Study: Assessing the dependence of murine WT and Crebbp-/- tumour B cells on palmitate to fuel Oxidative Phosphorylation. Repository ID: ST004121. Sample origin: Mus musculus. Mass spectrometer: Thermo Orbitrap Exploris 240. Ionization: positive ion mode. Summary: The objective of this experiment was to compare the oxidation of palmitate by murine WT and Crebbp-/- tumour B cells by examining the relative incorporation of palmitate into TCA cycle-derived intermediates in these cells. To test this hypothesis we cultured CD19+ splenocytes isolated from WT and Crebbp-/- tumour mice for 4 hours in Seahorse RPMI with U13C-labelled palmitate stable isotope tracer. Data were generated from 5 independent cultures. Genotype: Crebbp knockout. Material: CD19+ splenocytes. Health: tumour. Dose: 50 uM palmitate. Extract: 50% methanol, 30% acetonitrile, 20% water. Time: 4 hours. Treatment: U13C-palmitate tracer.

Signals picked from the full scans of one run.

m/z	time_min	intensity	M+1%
317.154	6.96	8.6e4	-
401.195	6.96	6.4e4	-
168.113	6.96	6.1e4	-
216.123	6.97	6.9e4	-
161.107	6.99	1.0e6	-
212.109	6.99	9.7e4	-
610.664	6.99	5.5e4	-
212.138	7.00	1.2e5	-
244.118	7.00	7.6e4	-
394.047	7.00	5.8e4	-
548.202	7.00	5.5e4	-
291.069	7.02	1.7e5	-
550.709	7.02	1.5e5	38
250.042	7.02	5.6e4	-
90.055	7.04	1.5e5	-
402.144	7.04	1.1e5	-
461.130	7.04	6.5e4	-
168.077	7.04	5.9e4	-
426.182	7.04	5.9e4	-
406.132	7.05	1.3e5	-
212.034	7.05	9.5e4	-
290.035	7.05	9.1e4	-
166.975	7.05	5.8e4	-
212.090	7.07	4.7e5	-
339.621	7.07	3.6e5	-
256.059	7.07	9.2e4	-
467.147	7.07	7.3e4	-
339.170	7.07	6.2e4	-
340.619	7.08	7.1e4	-
634.271	7.08	5.7e4	-
275.091	7.10	1.6e5	-
657.256	7.10	1.4e5	-
467.225	7.10	1.1e5	39
419.316	7.10	7.4e4	-
240.171	7.10	5.3e4	-
263.074	7.11	2.9e5	-
248.113	7.11	5.8e4	-
213.105	7.11	5.3e4	-
195.121	7.13	2.3e5	-
102.055	7.14	7.1e5	5
474.162	7.14	2.4e5	-
617.220	7.14	1.0e5	-
383.205	7.14	8.9e4	-
213.148	7.14	6.2e4	-
578.274	7.16	2.3e5	-
616.288	7.16	1.0e5	-
208.133	7.16	7.3e4	-
353.123	7.16	6.7e4	-
302.139	7.16	5.5e4	-
212.089	7.18	6.8e5	-
331.153	7.18	1.9e5	-
316.162	7.18	1.7e5	-
340.123	7.18	1.5e5	-
445.667	7.18	1.5e5	-
241.130	7.18	1.2e5	-
336.612	7.18	1.1e5	-
511.733	7.18	9.3e4	-
405.173	7.18	9.1e4	-
427.154	7.18	8.5e4	-
564.210	7.18	8.2e4	49
658.249	7.18	6.7e4	-
235.077	7.18	6.1e4	-
388.342	7.18	5.5e4	-
536.141	7.18	5.3e4	-
74.060	7.19	6.1e5	-
375.117	7.19	1.4e5	-
328.624	7.19	1.1e5	-
551.210	7.19	1.0e5	-
369.100	7.19	9.6e4	-
290.598	7.19	8.3e4	-
407.133	7.19	8.0e4	-
288.144	7.19	7.4e4	-
582.273	7.19	7.0e4	-
388.197	7.19	7.0e4	-
580.189	7.19	6.9e4	-
168.096	7.19	6.3e4	-
314.269	7.19	6.2e4	-
290.072	7.19	5.9e4	-
250.051	7.21	1.0e6	7
161.107	7.21	1.0e6	-
656.253	7.21	5.9e5	-
164.029	7.21	1.4e5	-
193.095	7.21	1.1e5	-
547.700	7.21	8.6e4	-
416.028	7.21	7.1e4	-
397.184	7.21	6.7e4	-
189.123	7.21	6.5e4	-
410.141	7.21	5.7e4	-
343.165	7.21	5.7e4	-
461.139	7.22	2.9e5	16
187.108	7.22	1.5e5	-
329.005	7.22	1.1e5	-
406.189	7.22	1.0e5	-
425.188	7.22	7.4e4	-
308.197	7.22	6.2e4	-
182.085	7.22	6.2e4	-
502.276	7.22	5.8e4	-
442.157	7.24	1.2e5	-
502.728	7.24	8.5e4	-
236.150	7.24	8.0e4	-
330.264	7.24	5.5e4	-
212.058	7.24	5.4e4	-
146.118	7.25	1.1e6	-
276.192	7.25	3.1e5	-
405.200	7.25	2.9e5	-
487.279	7.25	1.3e5	-
216.066	7.25	7.5e4	-
132.066	7.27	4.4e5	-
244.191	7.27	1.0e5	-
89.051	7.27	8.0e4	-
212.112	7.27	5.5e4	-
215.158	7.27	5.4e4	-
237.076	7.27	5.3e4	-
191.103	7.28	1.1e5	-
176.092	7.28	1.0e5	-
785.183	7.28	6.3e4	-
439.211	7.30	7.5e4	-
174.112	7.30	6.3e4	-
570.180	7.31	4.4e5	16
574.095	7.31	3.8e5	18
105.074	7.31	3.0e5	-
381.074	7.31	1.0e5	-
527.144	7.31	7.2e4	-
87.044	7.31	6.7e4	-
484.107	7.33	5.7e5	15
169.986	7.33	1.7e5	-
359.092	7.33	1.6e5	-
524.134	7.33	9.0e4	-
506.088	7.33	8.8e4	-
695.196	7.33	7.4e4	-
295.000	7.33	6.6e4	-
272.113	7.33	5.2e4	-
609.122	7.35	2.0e5	-
100.112	7.35	1.8e5	-
247.140	7.35	1.5e5	-
500.071	7.35	1.1e5	-
481.098	7.35	9.5e4	-
673.213	7.35	8.4e4	-
226.180	7.35	6.8e4	-
194.102	7.35	6.0e4	-
462.125	7.36	2.6e5	-
349.118	7.36	1.2e5	-
810.134	7.36	1.2e5	-
398.021	7.36	9.3e4	-
401.214	7.36	6.2e4	-
223.116	7.36	5.7e4	-
398.033	7.38	5.5e5	-
587.139	7.38	3.5e5	21
859.151	7.38	2.6e5	-
174.087	7.38	2.0e5	-
337.110	7.38	2.0e5	-
298.097	7.38	6.0e4	-
214.127	7.38	5.9e4	-
712.154	7.39	3.0e5	25
212.109	7.39	1.3e5	-
212.053	7.39	1.2e5	-
585.555	7.39	1.2e5	42
127.021	7.39	1.1e5	-
718.198	7.39	1.0e5	-
299.160	7.39	9.4e4	-
795.060	7.39	8.9e4	-
523.036	7.39	6.9e4	-
119.070	7.39	5.9e4	-
212.089	7.41	8.7e5	-
175.123	7.41	5.4e5	-
751.096	7.41	2.1e5	24
133.063	7.41	1.6e5	-
808.145	7.41	8.6e4	-
699.578	7.41	8.2e4	-
406.223	7.41	6.4e4	-
294.134	7.41	5.7e4	-
162.076	7.41	5.3e4	-
632.125	7.42	3.3e5	18
518.093	7.42	2.5e5	-
257.080	7.42	1.6e5	-
882.153	7.42	1.4e5	-
146.980	7.42	1.2e5	-
514.276	7.42	1.1e5	-
325.143	7.42	1.1e5	-
593.183	7.42	1.1e5	-
198.124	7.42	9.9e4	-
582.547	7.42	9.7e4	-
768.123	7.42	9.5e4	-
702.601	7.42	8.0e4	-
167.048	7.42	6.9e4	-
479.115	7.42	6.5e4	-
766.107	7.42	6.1e4	-
376.051	7.44	8.2e5	-
507.110	7.44	5.0e5	14
143.049	7.44	3.4e5	-
648.064	7.44	2.7e5	16
757.139	7.44	2.2e5	-
876.111	7.44	1.9e5	33
387.036	7.44	1.6e5	-
127.021	7.44	1.5e5	-
395.025	7.44	1.5e5	-
378.047	7.44	1.2e5	-
210.043	7.44	1.0e5	-
212.112	7.44	8.5e4	-
710.570	7.44	6.6e4	-
344.151	7.44	5.6e4	-
161.107	7.45	9.3e5	-
92.061	7.45	2.0e5	-
114.055	7.45	1.9e5	-
108.011	7.45	1.1e5	-
529.091	7.45	9.4e4	-
898.092	7.45	9.3e4	-
270.010	7.45	9.0e4	-
388.034	7.45	6.5e4	-
230.045	7.45	5.7e4	-
840.143	7.45	5.7e4	-
179.064	7.45	5.5e4	-
212.090	7.47	6.7e5	-
523.048	7.47	5.2e5	9
779.121	7.47	1.1e5	-
765.108	7.47	1.1e5	-
404.077	7.47	9.1e4	-
430.072	7.47	8.6e4	-
87.064	7.47	8.4e4	-
753.606	7.47	8.4e4	-
362.084	7.47	8.0e4	-
181.097	7.47	5.3e4	-
773.078	7.48	6.7e5	22
132.068	7.48	6.0e5	-
132.070	7.48	2.0e5	-
590.114	7.48	2.0e5	-
715.129	7.48	1.7e5	-
734.137	7.48	1.7e5	-
691.099	7.48	1.1e5	52
628.592	7.48	1.0e5	-
132.071	7.48	9.7e4	-
157.097	7.48	9.2e4	-
212.089	7.50	7.4e5	-
465.099	7.50	4.5e5	-
212.138	7.50	1.1e5	-
438.061	7.50	1.1e5	-
671.628	7.50	8.6e4	-
245.150	7.50	8.4e4	-
629.589	7.50	7.2e4	-
227.200	7.50	6.2e4	-
589.135	7.50	6.2e4	-
251.124	7.50	5.5e4	-
199.133	7.50	5.3e4	-
212.103	7.52	7.2e5	-
186.124	7.52	7.0e5	-
148.004	7.52	4.0e5	-
215.094	7.52	3.7e5	15
212.105	7.52	3.4e5	-
215.070	7.52	3.0e5	-
93.065	7.52	2.2e5	-
413.998	7.52	1.5e5	-
152.047	7.52	1.4e5	-
132.086	7.52	1.0e5	-
801.202	7.52	9.9e4	-
861.147	7.52	9.3e4	-
566.085	7.52	8.9e4	-
336.181	7.52	8.9e4	-
132.097	7.52	8.9e4	-
860.153	7.52	8.1e4	-
469.198	7.52	7.7e4	-
301.143	7.52	7.4e4	-
400.029	7.52	7.0e4	-
336.087	7.52	6.8e4	-
136.087	7.52	6.5e4	-
149.023	7.52	5.4e4	-
270.148	7.52	5.4e4	-
286.238	7.52	5.2e4	-
230.096	7.53	1.9e5	-
551.172	7.53	1.4e5	-
420.015	7.53	1.1e5	-
114.066	7.53	1.0e5	-
315.301	7.53	9.9e4	-
676.187	7.53	9.9e4	-
524.135	7.53	8.7e4	-
295.001	7.53	8.7e4	-
735.137	7.53	8.7e4	-
273.019	7.53	7.8e4	-
333.169	7.53	7.6e4	-
192.159	7.53	6.2e4	-
587.249	7.53	5.9e4	-
484.107	7.55	5.6e5	16
609.122	7.55	2.0e5	-
472.265	7.55	1.7e5	23
330.010	7.55	9.8e4	-
394.190	7.55	9.6e4	-
280.092	7.55	9.5e4	-
447.691	7.55	8.7e4	-
546.614	7.55	8.3e4	-
215.158	7.55	5.5e4	-
133.074	7.56	9.6e5	7
500.071	7.56	9.8e4	-
246.022	7.56	7.7e4	-
419.315	7.56	5.7e4	-
132.080	7.58	4.9e5	-
110.071	7.58	2.1e5	-
359.092	7.58	2.0e5	-
126.103	7.58	1.8e5	-
101.071	7.58	1.6e5	-
132.081	7.58	1.6e5	-
506.088	7.58	9.9e4	-
589.651	7.58	9.4e4	-
204.995	7.58	9.4e4	-
388.342	7.58	6.3e4	-
194.102	7.58	6.2e4	-
464.636	7.58	5.9e4	-
132.074	7.59	3.8e5	-
215.094	7.59	2.4e5	-
371.316	7.59	1.6e5	-
381.074	7.59	1.4e5	-
527.143	7.59	9.2e4	-
695.196	7.59	7.5e4	-
375.057	7.59	5.9e4	-
416.083	7.59	5.5e4	-
323.112	7.59	5.3e4	-
570.180	7.61	5.1e5	16
381.145	7.61	1.3e5	-
616.288	7.61	8.2e4	-
359.079	7.61	6.4e4	-
170.058	7.62	3.6e5	-
169.986	7.62	2.4e5	-
405.190	7.62	6.5e4	-
129.066	7.64	3.0e5	-
511.733	7.64	1.4e5	-
193.095	7.64	1.2e5	-
251.054	7.64	9.9e4	-
592.162	7.64	9.4e4	-
406.203	7.64	6.5e4	-
425.188	7.64	5.5e4	-
212.033	7.64	5.4e4	-
106.086	7.65	1.6e5	-
275.091	7.65	1.1e5	-
397.184	7.65	8.2e4	-
236.073	7.67	2.9e5	-
128.082	7.67	1.7e5	-
406.189	7.67	1.4e5	-
291.069	7.67	1.2e5	-
321.115	7.67	7.6e4	-
217.130	7.69	9.7e5	9
219.136	7.69	8.9e5	8
148.124	7.69	4.3e5	-
405.200	7.69	3.5e5	-
391.284	7.69	1.4e5	-
370.234	7.69	1.0e5	-
277.199	7.69	9.1e4	-
329.280	7.69	6.8e4	-
262.144	7.69	6.5e4	-
452.395	7.69	6.2e4	-
236.081	7.69	6.1e4	-
424.363	7.69	5.9e4	-
312.326	7.69	5.9e4	-
299.258	7.69	5.8e4	-
406.222	7.69	5.6e4	-
167.107	7.69	5.2e4	-
110.027	7.70	4.9e5	-
157.080	7.70	1.9e5	-
256.059	7.70	7.1e4	-
427.154	7.70	6.5e4	-
166.975	7.70	6.2e4	-
274.057	7.70	6.1e4	-
263.146	7.70	6.1e4	-
289.139	7.70	5.6e4	-
169.058	7.72	1.0e6	-
502.728	7.72	1.1e5	-
336.613	7.72	5.3e4	-
161.107	7.73	8.3e5	-
367.165	7.73	2.9e5	19
461.139	7.73	2.4e5	-
445.666	7.73	1.2e5	-
656.253	7.75	6.4e5	25
402.128	7.75	2.9e5	-
405.209	7.75	1.7e5	-
855.841	7.75	1.6e5	-
550.709	7.75	1.2e5	-
380.134	7.75	1.2e5	-
396.111	7.75	1.0e5	-
178.059	7.75	8.0e4	-
416.028	7.75	7.5e4	-
150.085	7.75	6.8e4	-
235.080	7.76	4.6e5	-
337.110	7.76	2.0e5	-
591.235	7.76	1.6e5	-
226.050	7.76	1.6e5	-
252.049	7.76	8.0e4	-
409.647	7.76	7.0e4	-
210.072	7.78	1.2e5	-
505.161	7.78	1.2e5	-
182.085	7.78	8.5e4	-
425.363	7.78	8.3e4	-
405.173	7.78	7.0e4	-
391.131	7.78	6.7e4	-
564.162	7.78	5.9e4	-
225.207	7.78	5.7e4	-
76.076	7.78	5.2e4	-
191.040	7.79	4.4e5	-
339.621	7.79	2.8e5	30
331.093	7.79	2.5e5	-
542.181	7.79	2.5e5	18
147.051	7.79	2.2e5	-
189.123	7.79	1.9e5	-
130.046	7.79	1.8e5	-
